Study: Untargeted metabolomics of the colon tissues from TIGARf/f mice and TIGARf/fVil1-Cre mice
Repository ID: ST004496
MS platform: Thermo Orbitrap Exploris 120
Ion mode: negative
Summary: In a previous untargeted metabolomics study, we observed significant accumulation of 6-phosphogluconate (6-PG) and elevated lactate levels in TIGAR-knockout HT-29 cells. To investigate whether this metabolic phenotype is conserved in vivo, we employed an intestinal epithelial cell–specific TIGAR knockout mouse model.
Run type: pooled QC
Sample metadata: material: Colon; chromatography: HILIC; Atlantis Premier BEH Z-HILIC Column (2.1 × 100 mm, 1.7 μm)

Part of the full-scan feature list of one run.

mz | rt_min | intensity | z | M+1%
606.921 | 4.17 | 6.0e5 | - | -
96.757 | 4.17 | 4.9e5 | - | -
1043.551 | 4.17 | 1.3e6 | - | -
1014.029 | 4.17 | 9.2e5 | - | -
800.049 | 4.17 | 6.9e5 | - | -
567.026 | 4.17 | 6.4e5 | - | -
511.017 | 4.17 | 4.0e5 | - | -
1002.049 | 4.18 | 2.9e6 | 2 | 70
961.548 | 4.18 | 1.6e6 | - | -
619.019 | 4.18 | 1.4e6 | - | -
70.449 | 4.18 | 1.1e6 | - | -
973.028 | 4.18 | 1.0e6 | - | -
79.561 | 4.18 | 9.7e5 | - | -
920.548 | 4.18 | 7.6e5 | - | -
591.024 | 4.18 | 4.8e5 | - | -
307.027 | 4.18 | 3.9e6 | - | -
88.561 | 4.18 | 2.2e6 | - | -
977.020 | 4.18 | 1.4e6 | - | -
554.040 | 4.18 | 9.4e5 | - | -
520.023 | 4.18 | 5.8e5 | - | -
690.994 | 4.18 | 5.7e5 | - | -
390.033 | 4.18 | 5.2e5 | - | -
96.757 | 4.18 | 4.6e5 | - | -
124.007 | 4.19 | 4.8e6 | - | -
903.006 | 4.19 | 2.4e6 | - | -
985.008 | 4.19 | 1.9e6 | 1 | 32
116.973 | 4.19 | 9.1e5 | - | -
472.003 | 4.19 | 4.3e5 | - | -
739.000 | 4.19 | 2.1e6 | - | -
920.046 | 4.19 | 1.3e6 | - | -
97.672 | 4.19 | 9.2e5 | - | -
143.021 | 4.19 | 3.2e6 | - | -
636.043 | 4.19 | 1.3e6 | - | -
973.529 | 4.19 | 7.6e5 | - | -
633.008 | 4.19 | 7.2e5 | - | -
658.000 | 4.19 | 4.9e5 | - | -
814.019 | 4.20 | 9.4e5 | - | -
223.027 | 4.20 | 8.2e5 | - | -
308.031 | 4.20 | 5.2e5 | - | -
606.932 | 4.20 | 4.9e5 | - | -
387.010 | 4.21 | 1.3e6 | - | -
509.022 | 4.21 | 1.0e6 | - | -
932.027 | 4.21 | 9.7e5 | - | -
492.990 | 4.21 | 8.7e5 | - | -
1014.531 | 4.21 | 7.6e5 | - | -
526.988 | 4.21 | 7.3e5 | - | -
822.006 | 4.21 | 6.2e5 | - | -
288.014 | 4.21 | 5.4e5 | - | -
882.052 | 4.21 | 4.3e5 | - | -
733.013 | 4.21 | 6.4e5 | - | -
1045.055 | 4.21 | 4.2e5 | - | -
79.449 | 4.22 | 3.9e6 | - | -
740.003 | 4.22 | 6.4e5 | - | -
212.065 | 4.22 | 4.0e5 | - | -
683.037 | 4.23 | 2.6e6 | - | -
249.053 | 4.23 | 1.4e6 | - | -
1010.045 | 4.23 | 1.4e6 | 1 | 49
1034.006 | 4.23 | 4.5e5 | - | -
574.993 | 4.23 | 1.2e6 | - | -
223.014 | 4.23 | 4.1e5 | - | -
846.040 | 4.24 | 5.0e6 | 1 | 26
780.010 | 4.24 | 7.8e5 | - | -
895.041 | 4.24 | 5.3e5 | - | -
145.965 | 4.24 | 2.7e6 | - | -
813.036 | 4.24 | 1.2e6 | - | -
787.998 | 4.24 | 5.6e5 | - | -
684.039 | 4.24 | 5.4e5 | - | -
192.990 | 4.24 | 4.0e5 | - | -
239.014 | 4.24 | 3.6e6 | - | -
928.043 | 4.24 | 2.6e6 | 1 | 34
485.023 | 4.24 | 2.6e6 | - | -
567.026 | 4.24 | 2.4e6 | 1 | 18
731.033 | 4.24 | 2.3e6 | 1 | 18
649.029 | 4.24 | 1.9e6 | - | -
403.020 | 4.24 | 1.8e6 | - | -
698.008 | 4.24 | 1.1e6 | - | -
534.002 | 4.24 | 6.8e5 | - | -
174.041 | 4.24 | 6.4e5 | - | -
321.017 | 4.24 | 6.0e5 | - | -
75.782 | 4.24 | 5.7e5 | - | -
451.998 | 4.24 | 5.6e5 | - | -
99.006 | 4.24 | 4.9e5 | - | -
84.894 | 4.24 | 4.1e5 | - | -
616.005 | 4.25 | 1.0e6 | - | -
305.014 | 4.25 | 9.7e5 | - | -
862.011 | 4.25 | 4.6e5 | - | -
821.003 | 4.26 | 2.3e6 | - | -
656.996 | 4.26 | 2.2e6 | 1 | 19
410.987 | 4.26 | 9.4e5 | - | -
427.018 | 4.26 | 9.3e5 | - | -
569.005 | 4.26 | 4.3e5 | - | -
568.009 | 4.26 | 1.1e6 | - | -
345.015 | 4.26 | 6.4e5 | - | -
952.003 | 4.26 | 4.5e5 | - | -
944.012 | 4.27 | 4.2e5 | - | -
143.991 | 4.27 | 1.2e6 | - | -
651.009 | 4.27 | 5.5e5 | - | -
390.000 | 4.28 | 5.7e5 | - | -
307.998 | 4.28 | 5.1e5 | - | -
223.028 | 4.28 | 4.7e5 | - | -
118.051 | 4.28 | 4.5e6 | - | -
181.029 | 4.28 | 4.5e6 | - | -
179.056 | 4.28 | 1.5e6 | - | -
486.006 | 4.28 | 4.6e5 | - | -
116.072 | 4.28 | 4.2e5 | - | -
119.017 | 4.29 | 4.5e5 | - | -
341.108 | 4.30 | 1.7e6 | - | -
836.976 | 4.30 | 5.1e5 | 1 | 30
485.003 | 4.30 | 2.7e6 | - | -
320.997 | 4.30 | 1.0e6 | - | -
365.135 | 4.30 | 9.4e5 | - | -
672.970 | 4.30 | 5.2e5 | - | -
918.979 | 4.31 | 4.4e5 | - | -
200.054 | 4.31 | 2.5e6 | - | -
130.087 | 4.31 | 5.4e5 | - | -
423.111 | 4.31 | 4.4e5 | - | -
168.989 | 4.32 | 1.2e6 | - | -
754.973 | 4.32 | 4.8e5 | 1 | 21
225.994 | 4.32 | 5.2e5 | - | -
156.991 | 4.32 | 4.2e5 | - | -
664.983 | 4.33 | 4.9e5 | - | -
175.025 | 4.33 | 1.5e6 | - | -
142.020 | 4.33 | 4.1e6 | - | -
179.056 | 4.33 | 1.8e6 | - | -
195.051 | 4.33 | 7.9e5 | - | -
116.072 | 4.33 | 4.4e5 | - | -
129.019 | 4.34 | 6.8e5 | - | -
246.042 | 4.34 | 4.8e5 | - | -
582.980 | 4.34 | 4.0e5 | - | -
115.004 | 4.34 | 1.4e6 | - | -
156.028 | 4.35 | 1.8e6 | - | -
189.088 | 4.35 | 3.9e5 | - | -
124.007 | 4.35 | 2.2e6 | - | -
145.062 | 4.35 | 9.8e5 | - | -
285.107 | 4.35 | 4.7e5 | - | -
244.080 | 4.35 | 4.7e5 | - | -
147.030 | 4.35 | 4.3e5 | - | -
195.051 | 4.36 | 2.3e6 | - | -
129.019 | 4.36 | 2.0e6 | - | -
71.014 | 4.36 | 1.6e6 | - | -
165.040 | 4.36 | 1.0e6 | - | -
320.034 | 4.36 | 9.8e5 | 1 | 9
402.037 | 4.36 | 8.1e5 | 1 | 11
164.039 | 4.36 | 6.0e5 | - | -
484.040 | 4.36 | 4.9e5 | 1 | 17
156.028 | 4.36 | 2.8e6 | 1 | 5
162.077 | 4.36 | 1.2e6 | 1 | 9
119.017 | 4.36 | 8.7e5 | - | -
238.031 | 4.36 | 4.7e5 | - | -
89.024 | 4.37 | 3.1e6 | - | -
135.030 | 4.37 | 2.2e6 | - | -
203.104 | 4.37 | 1.5e6 | - | -
85.029 | 4.37 | 9.2e5 | - | -
215.065 | 4.37 | 8.6e5 | - | -
221.031 | 4.37 | 7.5e5 | - | -
203.029 | 4.37 | 7.3e5 | - | -
127.051 | 4.37 | 6.1e5 | - | -
200.039 | 4.37 | 5.9e5 | - | -
259.091 | 4.37 | 4.6e5 | - | -
124.007 | 4.37 | 2.0e6 | - | -
171.039 | 4.37 | 8.1e5 | - | -
174.041 | 4.37 | 6.7e5 | 1 | 9
159.002 | 4.37 | 4.7e5 | - | -
168.989 | 4.38 | 1.2e6 | - | -
361.012 | 4.38 | 7.1e5 | 1 | 13
147.030 | 4.38 | 2.1e6 | - | -
102.020 | 4.38 | 2.0e6 | - | -
101.024 | 4.38 | 1.4e6 | - | -
142.999 | 4.38 | 1.4e6 | - | -
118.015 | 4.38 | 4.6e5 | - | -
195.051 | 4.38 | 3.6e6 | - | -
190.036 | 4.38 | 2.4e6 | 1 | 7
177.029 | 4.38 | 2.3e6 | - | -
242.076 | 4.38 | 2.3e6 | - | -
116.007 | 4.38 | 1.8e6 | - | -
128.035 | 4.38 | 1.1e6 | - | -
83.014 | 4.38 | 6.7e5 | - | -
156.028 | 4.39 | 2.3e6 | - | -
85.029 | 4.39 | 1.8e6 | - | -
109.041 | 4.39 | 6.7e5 | - | -
186.041 | 4.39 | 6.1e5 | - | -
260.002 | 4.39 | 4.2e5 | - | -
129.019 | 4.39 | 3.7e6 | - | -
147.030 | 4.39 | 2.3e6 | - | -
165.040 | 4.39 | 2.1e6 | - | -
246.047 | 4.39 | 1.0e6 | - | -
83.025 | 4.39 | 9.5e5 | - | -
174.017 | 4.39 | 8.0e5 | - | -
112.988 | 4.39 | 7.2e5 | - | -
128.035 | 4.40 | 2.9e6 | - | -
177.029 | 4.40 | 2.5e6 | - | -
99.009 | 4.40 | 1.8e6 | 1 | 7
112.052 | 4.40 | 3.6e6 | - | -
336.105 | 4.40 | 3.9e5 | - | -
129.019 | 4.41 | 2.8e6 | - | -
303.081 | 4.41 | 6.2e5 | - | -
135.030 | 4.41 | 3.5e6 | - | -
242.076 | 4.41 | 3.3e6 | - | -
149.046 | 4.41 | 6.7e5 | - | -
85.004 | 4.41 | 4.4e5 | - | -
